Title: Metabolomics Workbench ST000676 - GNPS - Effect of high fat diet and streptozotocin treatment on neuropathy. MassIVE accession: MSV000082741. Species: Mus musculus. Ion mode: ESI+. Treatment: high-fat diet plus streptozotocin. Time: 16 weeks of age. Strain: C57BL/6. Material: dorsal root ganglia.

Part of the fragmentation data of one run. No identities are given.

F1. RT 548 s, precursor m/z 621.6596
<mass_to_charge>88.1100 88.1160 89.1142 141.0694 252.2635 253.2676 253.2833 339.2821 352.3873 413.2809 506.5829 522.5487 522.5723 534.5446 534.5660 563.5830 563.6082 591.3592 603.5815 603.6202 603.6733 604.4961 621.6605</mass_to_charge>
<abundance>1 1 1 1 1 1 1 2 1 2 2 3 2 5 15 2 3 2 3 10 3 5 100</abundance>

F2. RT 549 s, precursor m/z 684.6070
<mass_to_charge>239.2364 383.3162 411.3459 439.3758 467.4088 495.4474 523.4702 523.4945 551.5025 579.5421 607.5925 667.4899 684.6095</mass_to_charge>
<abundance>2 14 32 7 16 2 6 2 23 6 1 2 100</abundance>

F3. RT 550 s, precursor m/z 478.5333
<mass_to_charge>88.1128 478.5325</mass_to_charge>
<abundance>63 100</abundance>

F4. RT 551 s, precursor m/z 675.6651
<mass_to_charge>360.3513 640.6262 658.6379 675.6634</mass_to_charge>
<abundance>27 100 4 10</abundance>

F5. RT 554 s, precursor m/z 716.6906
<mass_to_charge>59.0629 326.3717 639.6207 699.5945 699.6218 714.4121 716.6891</mass_to_charge>
<abundance>17 1 1 2 1 1 100</abundance>

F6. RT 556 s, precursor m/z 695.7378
<mass_to_charge>132.1383 580.5356 637.6711</mass_to_charge>
<abundance>11 100 6</abundance>

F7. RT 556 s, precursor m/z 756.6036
<mass_to_charge>337.2380 355.2441 397.2833 416.3172 478.5406 573.4887 615.5728 636.5337 696.5881 697.4921 721.6317 739.5950 739.6503 739.6762 756.5988</mass_to_charge>
<abundance>17 1 2 2 4 1 1 1 23 2 2 1 1 1 100</abundance>

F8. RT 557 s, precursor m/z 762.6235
<mass_to_charge>184.0730 463.3784 465.3935 489.3930 491.4080 519.4340 545.4528 547.4567 547.4821 573.4866 575.5040 601.5125 680.6188 702.6066</mass_to_charge>
<abundance>13 21 40 9 35 7 4 3 6 24 14 19 100 4</abundance>

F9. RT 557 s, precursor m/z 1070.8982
<mass_to_charge>413.2643 663.4329 663.4608 680.4807 680.6175 922.7120 988.7858 1070.8944</mass_to_charge>
<abundance>95 4 17 5 90 4 4 100</abundance>

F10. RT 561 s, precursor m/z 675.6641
<mass_to_charge>360.3524 640.6295 658.6364 675.6682</mass_to_charge>
<abundance>15 100 3 12</abundance>

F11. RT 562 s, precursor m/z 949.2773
<mass_to_charge>59.0609 383.4424 581.1843 765.6745 889.6351 890.6385 949.2880</mass_to_charge>
<abundance>2 2 1 2 2 2 100</abundance>

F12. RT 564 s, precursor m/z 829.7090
<mass_to_charge>59.0619 184.0706 264.2712 265.2763 439.5078 509.4518 510.4566 538.4965 630.6299 631.6242 646.4861 649.6230 649.6522 667.6530 675.6352 688.6356 714.6247 728.5540 742.4506 742.4802 769.5055 784.6359 811.6849 811.7671 829.6968</mass_to_charge>
<abundance>3 2 1 1 1 1 1 1 1 5 1 3 1 1 1 2 1 1 1 2 2 1 10 1 100</abundance>

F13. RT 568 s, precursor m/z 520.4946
<mass_to_charge>59.0642 87.0588 102.1267 133.0852 338.3795 356.3979 426.4670 480.5508 503.2912 503.3122 520.4995</mass_to_charge>
<abundance>12 3 4 11 15 20 88 100 15 10 79</abundance>

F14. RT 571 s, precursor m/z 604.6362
<mass_to_charge>123.1181 151.1513 198.0799 265.2523 326.3720 326.4015 338.3459 364.3611 376.3578 427.2521 441.2997 480.5451 481.5486 586.5902 587.3810 587.4032 587.5623 604.6344</mass_to_charge>
<abundance>1 1 1 1 3 2 1 1 1 1 1 3 12 6 1 3 1 100</abundance>

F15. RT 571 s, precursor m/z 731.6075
<mass_to_charge>59.0621 184.0731 265.2542 338.2043 339.2888 340.2932 340.3102 392.2924 393.2827 393.3011 480.5417 481.4070 590.5648 629.5443 713.6155 713.6397 713.6887</mass_to_charge>
<abundance>11 37 7 7 75 100 17 30 20 12 13 9 59 10 19 22 11</abundance>

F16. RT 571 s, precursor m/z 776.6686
<mass_to_charge>264.2678 337.2782 339.2903 385.2769 392.2924 446.1922 477.3883 479.4093 480.5493 481.5463 491.4213 503.3968 505.4261 517.4308 519.4244 519.4431 521.4548 533.4451 547.4697 561.4879 575.5046 577.5165 591.5490 601.5125 603.5414 605.5573 635.5613 661.5831 661.6199 716.4401 758.7438 758.8298 759.5726 759.6551 759.7087 776.6779</mass_to_charge>
<abundance>2 1 2 5 2 2 6 9 7 1 3 4 4 1 2 2 2 2 6 2 21 3 6 2 7 1 2 3 19 6 1 1 1 5 1 100</abundance>

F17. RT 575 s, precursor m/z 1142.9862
<mass_to_charge>480.5490 1142.9923</mass_to_charge>
<abundance>100 85</abundance>

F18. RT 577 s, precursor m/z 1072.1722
<mass_to_charge>480.5487 1053.8864 1072.1788</mass_to_charge>
<abundance>100 3 33</abundance>

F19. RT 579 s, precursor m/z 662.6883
<mass_to_charge>71.0619 71.0663 287.2255 341.2889 341.3072 363.3700 382.4452 383.4506 384.4407 384.4567 592.6451 602.6266 604.6387 607.3841 612.6216 627.3777 630.6345 644.5966 644.6367 644.6628 645.5519 645.6344 662.6869</mass_to_charge>
<abundance>3 2 1 3 7 10 4 2 1 6 15 6 4 5 4 1 1 9 5 4 4 9 100</abundance>

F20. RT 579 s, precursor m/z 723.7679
<mass_to_charge>59.0610 132.1380 339.2855 425.3922 495.2555 495.2818 551.3121 551.3404 607.4011 608.5460 663.4500 664.4550 689.6184 689.6652 706.4887 723.7616</mass_to_charge>
<abundance>3 31 10 12 11 7 3 14 30 4 100 8 5 20 6 43</abundance>

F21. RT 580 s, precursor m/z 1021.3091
<mass_to_charge>59.0628 239.2275 239.2392 264.2617 383.2722 401.2898 574.5544 574.5781 576.5722 594.5959 602.5835 604.6154 621.5826 1002.8359 1002.8661 1003.8636 1003.8837 1003.9139 1021.3118</mass_to_charge>
<abundance>2 2 1 9 7 5 2 2 9 3 12 3 3 7 13 3 3 3 100</abundance>

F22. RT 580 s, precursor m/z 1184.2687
<mass_to_charge>592.6025 592.6326 592.6555 592.6904 634.6505 1184.2806</mass_to_charge>
<abundance>3 57 31 4 6 100</abundance>

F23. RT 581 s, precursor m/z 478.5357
<mass_to_charge>88.1133 478.5320</mass_to_charge>
<abundance>100 34</abundance>

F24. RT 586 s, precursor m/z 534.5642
<mass_to_charge>88.1114 256.2657 264.2625 397.0594 439.1266 457.2653 475.2739 499.4946 517.3354 517.3530 517.5285</mass_to_charge>
<abundance>9 6 12 42 33 8 35 12 12 8 100</abundance>

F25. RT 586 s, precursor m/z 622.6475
<mass_to_charge>254.2834 264.2662 264.2946 265.2753 282.3107 282.3309 300.3367 338.3695 343.2579 576.6383 580.5898 587.6283 604.5991 604.6428 605.3465 605.6100</mass_to_charge>
<abundance>9 9 5 9 9 4 6 8 4 100 10 4 35 7 7 29</abundance>

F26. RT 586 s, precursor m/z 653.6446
<mass_to_charge>264.2684 265.2799 312.2978 313.2687 313.2876 370.3558 635.6262 636.6304</mass_to_charge>
<abundance>13 17 6 12 4 9 100 15</abundance>

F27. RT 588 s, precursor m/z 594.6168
<mass_to_charge>264.2648 268.2999 282.3184 310.3391 310.3568 338.3683 548.6083 559.5607 576.6101 592.7267 594.6226</mass_to_charge>
<abundance>1 2 1 1 1 1 28 2 17 3 100</abundance>

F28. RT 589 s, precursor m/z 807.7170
<mass_to_charge>59.0637 184.0748 185.0744 553.4724 605.5361 624.4838 720.7220 748.5561 789.7859 790.4684 790.5001 797.6368 797.6754 807.7165</mass_to_charge>
<abundance>3 5 1 1 2 1 5 1 2 1 6 5 1 100</abundance>

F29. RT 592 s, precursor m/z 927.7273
<mass_to_charge>461.3569 485.3597 533.3762 545.3867 599.4700 599.5026 643.4929 656.4991 658.5153 671.5140 727.5806 739.5936 740.5930 741.6038 742.5978 768.5732 768.6042 769.5924 771.6022 781.6268 782.6360 783.6528 785.5728 785.6028 813.5865 815.5892 827.6398 840.5466 853.7325 881.7169 927.7269</mass_to_charge>
<abundance>2 1 1 1 1 2 1 3 3 2 2 1 8 3 5 1 2 11 33 7 12 2 1 4 1 1 22 1 1 16 100</abundance>

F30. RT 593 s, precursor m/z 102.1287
<mass_to_charge>58.0678 60.0470 60.0834 72.0824 74.0979 102.1281</mass_to_charge>
<abundance>8 54 30 2 5 100</abundance>
